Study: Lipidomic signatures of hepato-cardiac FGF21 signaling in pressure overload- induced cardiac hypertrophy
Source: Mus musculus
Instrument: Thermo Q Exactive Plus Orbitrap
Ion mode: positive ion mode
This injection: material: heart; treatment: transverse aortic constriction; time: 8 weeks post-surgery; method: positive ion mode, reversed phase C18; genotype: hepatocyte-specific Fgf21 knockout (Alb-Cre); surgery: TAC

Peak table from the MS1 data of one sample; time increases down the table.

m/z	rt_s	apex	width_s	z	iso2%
180.1578	173	3.8e5	27	-	-
198.1967	173	3.2e5	11	-	-
236.1949	173	3.2e5	11	-	-
253.2272	174	5.0e5	153	-	-
331.2492	182	3.5e5	10	-	-
159.1210	184	3.3e5	21	-	-
543.3835	186	4.3e5	47	-	-
285.3344	188	4.6e5	60	-	-
749.5460	188	3.9e5	30	-	-
268.2381	188	3.8e5	15	-	-
283.2380	189	4.5e5	116	-	-
705.5195	189	3.9e5	13	-	-
152.0708	191	4.5e5	34	-	-
661.4934	191	4.1e5	51	-	-
178.0865	193	4.4e5	28	-	-
236.1396	193	4.2e5	17	-	-
241.1659	195	4.5e5	35	-	-
202.1803	195	4.1e5	30	-	-
245.1761	195	3.8e5	17	-	-
162.1122	197	6.3e5	58	-	-
300.2069	199	5.9e5	191	-	-
224.1869	199	5.1e5	71	-	-
335.2441	199	4.4e5	13	-	-
256.1908	199	4.4e5	104	-	-
275.1753	199	4.2e5	66	-	-
168.1214	199	3.9e5	11	-	-
308.1968	199	3.7e5	24	-	-
557.3990	201	6.2e5	123	-	-
253.2386	201	5.7e5	307	-	-
682.6545	201	4.1e5	30	-	-
170.1371	201	3.6e5	35	-	-
211.1555	203	4.3e5	20	-	-
228.1497	205	4.7e5	67	-	-
265.2101	206	5.2e5	84	-	-
259.1653	206	3.7e5	21	-	-
253.2273	208	4.4e5	30	-	-
284.1968	212	4.8e5	17	-	-
157.0973	212	4.3e5	37	-	-
233.1286	212	4.0e5	56	-	-
238.1074	214	5.0e5	252	-	-
256.1655	214	4.2e5	30	-	-
681.6512	216	9.0e5	69	-	-
162.1120	216	6.3e5	60	-	-
236.2121	216	4.5e5	119	-	-
211.1555	216	4.3e5	11	-	-
617.4672	216	4.3e5	50	-	-
193.1531	216	4.1e5	17	-	-
319.2605	216	3.9e5	45	-	-
272.1757	216	3.8e5	26	-	-
705.5199	216	3.7e5	17	-	-
186.1279	218	4.3e5	86	-	-
279.1815	218	3.9e5	13	-	-
159.1211	220	4.0e5	11	-	-
236.1397	222	4.4e5	23	-	-
183.1688	222	4.1e5	24	-	-
285.2365	223	6.0e5	290	-	-
340.3938	223	5.9e5	154	-	-
320.2445	223	5.7e5	325	-	-
272.2121	223	4.3e5	30	-	-
197.1844	223	3.6e5	15	-	-
304.2020	225	4.8e5	26	-	-
198.1967	225	4.5e5	9	-	-
212.1476	227	4.6e5	84	-	-
188.1647	227	4.3e5	39	-	-
263.1947	227	4.1e5	60	-	-
152.0709	227	3.9e5	21	-	-
267.2291	227	3.9e5	21	-	-
178.1076	229	4.8e5	97	-	-
307.2015	229	4.4e5	122	-	-
180.1578	229	4.3e5	47	-	-
265.1659	229	4.0e5	35	-	-
291.2067	231	5.5e5	275	-	-
817.7235	231	4.9e5	54	-	-
275.1754	233	4.6e5	67	-	-
272.1758	235	4.2e5	11	-	-
200.1838	236	5.6e5	311	-	-
702.6233	236	5.6e5	64	-	-
322.2125	236	5.5e5	296	-	-
245.1761	236	3.9e5	30	-	-
264.2151	236	3.7e5	7	-	-
242.1500	236	3.6e5	15	-	-
256.1656	238	3.7e5	9	-	-
280.2212	242	4.0e5	21	-	-
202.1803	242	3.8e5	37	-	-
178.0865	244	5.0e5	71	-	-
198.1967	244	3.7e5	9	-	-
185.2013	246	5.4e5	332	-	-
293.1971	246	4.9e5	251	-	-
152.1265	247	4.5e5	97	-	-
221.2014	247	4.2e5	45	-	-
284.1969	247	3.9e5	15	-	-
241.1659	249	4.7e5	32	-	-
304.2383	251	5.5e5	275	-	-
245.1941	251	4.7e5	188	-	-
151.1313	253	3.7e5	17	-	-
193.0974	255	4.5e5	41	-	-
209.2014	255	4.2e5	26	-	-
193.1612	255	3.9e5	49	-	-
162.1119	257	6.7e5	101	-	-
228.1497	258	5.0e5	58	-	-
170.1290	258	4.7e5	30	-	-
309.2172	260	5.8e5	309	-	-
308.1968	260	4.2e5	22	-	-
321.2761	262	5.2e5	173	-	-
307.2128	262	4.6e5	30	-	-
279.1815	264	4.5e5	68	-	-
749.5462	266	4.1e5	11	-	-
160.0970	268	4.2e5	21	-	-
335.2441	268	4.1e5	17	-	-
242.1499	270	4.1e5	19	-	-
207.1687	272	6.0e5	207	-	-
293.2446	272	5.0e5	150	-	-
186.1279	272	4.9e5	51	-	-
233.1286	272	4.9e5	24	-	-
252.1787	272	4.4e5	43	-	-
265.1659	272	4.4e5	9	-	-
202.1804	272	3.9e5	22	-	-
268.2382	275	4.5e5	60	-	-
279.2372	277	5.8e5	244	-	-
224.1869	277	4.9e5	26	-	-
243.1857	281	6.0e5	47	-	-
282.2175	281	5.7e5	214	-	-
163.0868	281	5.4e5	152	-	-
281.2222	281	5.2e5	288	-	-
275.1866	281	4.7e5	63	-	-
880.6207	281	4.7e5	17	-	-
661.4937	281	4.5e5	34	-	-
304.2020	281	4.1e5	41	-	-
272.2121	281	3.9e5	15	-	-
228.1344	285	4.1e5	36	-	-
236.2121	285	4.1e5	101	-	-
290.1863	287	5.4e5	37	-	-
197.1844	287	4.3e5	26	-	-
152.0708	287	3.9e5	26	-	-
222.1678	289	7.3e5	13	-	-
178.1076	289	5.0e5	7	-	-
331.2492	291	4.4e5	94	-	-
275.1865	300	3.9e5	13	-	-
178.1076	304	4.4e5	51	-	-
300.2070	306	5.3e5	107	-	-
294.1811	306	4.9e5	86	-	-
275.1753	306	4.4e5	29	-	-
262.1550	306	4.4e5	83	-	-
163.0867	308	5.1e5	23	-	-
282.2175	308	5.0e5	17	-	-
239.1583	308	4.6e5	41	-	-
293.1971	308	4.3e5	15	-	-
749.5467	308	3.9e5	19	-	-
208.1527	309	4.8e5	41	-	-
290.1863	309	4.7e5	47	-	-
245.1941	311	4.7e5	102	-	-
170.1371	311	4.2e5	49	-	-
178.0865	311	4.2e5	30	-	-
241.1659	311	4.2e5	22	-	-
285.3344	317	6.1e5	29	-	-
828.5525	319	8.9e5	8	-	-
187.1232	319	4.5e5	49	-	-
262.1994	319	4.3e5	51	-	-
275.1866	321	4.5e5	34	-	-
307.2128	321	4.1e5	49	-	-
180.1133	323	5.5e5	86	-	-
253.2103	324	4.7e5	45	-	-
747.5180	326	7.5e5	9	-	-
269.1761	328	4.9e5	173	-	-
161.1156	330	5.4e5	37	-	-
317.2336	330	4.3e5	24	-	-
268.2382	330	3.9e5	11	-	-
319.2492	332	5.3e5	155	-	-
230.1864	332	4.4e5	17	-	-
245.1761	332	4.2e5	13	-	-
836.5950	334	5.3e5	43	-	-
152.1435	334	5.3e5	342	-	-
178.0865	334	4.3e5	17	-	-
321.2761	334	4.2e5	26	-	-
275.1754	334	4.0e5	19	-	-
265.2101	336	4.7e5	21	-	-
256.1908	336	4.6e5	116	-	-
880.6224	338	4.4e5	13	-	-
285.3344	340	5.0e5	64	-	-
282.2176	340	4.9e5	19	-	-
159.1129	340	4.6e5	41	-	-
241.1659	340	4.3e5	15	-	-
263.1947	341	4.3e5	40	-	-
162.1126	343	6.0e5	11	-	-
243.1857	343	5.5e5	39	-	-
864.6233	355	6.2e5	17	1	-
686.6287	355	4.9e5	12	-	-
221.2013	355	4.3e5	11	-	-
1027.7231	357	6.2e5	15	-	-
1033.7336	357	5.8e5	13	-	-
385.2735	357	5.7e5	10	-	-
1058.7280	357	5.4e5	12	-	-
1041.7388	357	4.0e5	13	-	-
778.5762	358	8.6e5	9	-	-
202.1802	358	3.8e5	9	-	-
746.5130	360	8.1e5	9	-	-
197.1843	360	3.4e5	11	-	-
280.1654	362	4.8e5	27	-	-
275.1865	362	4.0e5	8	-	-
197.2014	362	4.0e5	31	-	-
